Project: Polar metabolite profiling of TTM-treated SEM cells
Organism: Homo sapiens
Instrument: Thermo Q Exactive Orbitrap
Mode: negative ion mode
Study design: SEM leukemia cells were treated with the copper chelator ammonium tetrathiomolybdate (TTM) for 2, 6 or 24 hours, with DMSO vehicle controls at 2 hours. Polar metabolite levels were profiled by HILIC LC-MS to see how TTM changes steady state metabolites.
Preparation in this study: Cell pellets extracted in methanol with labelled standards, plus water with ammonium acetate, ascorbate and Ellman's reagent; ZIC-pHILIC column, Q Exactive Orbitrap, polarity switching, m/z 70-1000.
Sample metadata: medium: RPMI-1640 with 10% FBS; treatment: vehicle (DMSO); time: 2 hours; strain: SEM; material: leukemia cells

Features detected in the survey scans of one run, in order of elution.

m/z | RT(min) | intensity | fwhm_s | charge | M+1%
205.965 | 18.57 | 2.3e5 | 10 | - | -
100.989 | 18.59 | 3.4e5 | 15 | - | -
213.971 | 18.59 | 3.1e5 | 26 | - | -
246.897 | 18.59 | 3.1e5 | 28 | - | -
185.971 | 18.61 | 4.5e5 | 22 | - | -
188.930 | 18.61 | 3.6e5 | 23 | - | -
166.950 | 18.61 | 2.4e5 | 10 | - | -
162.948 | 18.61 | 2.1e5 | 20 | - | -
124.971 | 18.63 | 5.9e5 | 24 | - | -
182.004 | 18.63 | 5.3e5 | 30 | - | -
772.248 | 18.63 | 4.2e5 | 15 | - | -
168.961 | 18.63 | 4.0e5 | 32 | - | -
203.986 | 18.65 | 2.7e6 | 30 | - | -
182.988 | 18.65 | 5.9e5 | 24 | - | -
244.963 | 18.65 | 4.3e5 | 26 | - | -
319.935 | 18.65 | 2.3e5 | 6 | - | -
279.928 | 18.65 | 2.3e5 | 21 | - | -
232.924 | 18.67 | 8.7e5 | 28 | - | -
168.973 | 18.67 | 4.8e5 | 31 | - | -
345.912 | 18.67 | 2.3e5 | 10 | - | -
100.987 | 18.71 | 6.6e5 | 22 | - | -
792.742 | 18.73 | 2.5e5 | 8 | - | -
162.954 | 18.77 | 7.8e5 | 10 | - | -
228.943 | 18.77 | 6.3e5 | 8 | - | -
122.972 | 18.77 | 3.0e5 | 9 | - | -
100.989 | 18.77 | 2.9e5 | 12 | - | -
693.763 | 18.82 | 3.4e5 | 9 | - | -
746.745 | 18.82 | 2.9e5 | 9 | - | -
726.749 | 18.82 | 2.9e5 | 10 | - | -
779.732 | 18.82 | 2.9e5 | 9 | - | -
865.373 | 18.82 | 2.3e5 | 8 | - | -
375.869 | 18.84 | 8.8e5 | 10 | - | -
620.784 | 18.84 | 3.0e5 | 9 | - | -
200.957 | 18.84 | 2.6e5 | 28 | - | -
668.763 | 18.84 | 2.1e5 | 16 | - | -
673.768 | 18.86 | 3.2e5 | 9 | - | -
799.727 | 18.86 | 2.2e5 | 10 | - | -
138.941 | 18.88 | 3.0e6 | 5 | - | -
335.016 | 18.88 | 2.7e6 | 3 | 1 | 16
355.872 | 18.88 | 1.0e6 | 10 | 1 | 12
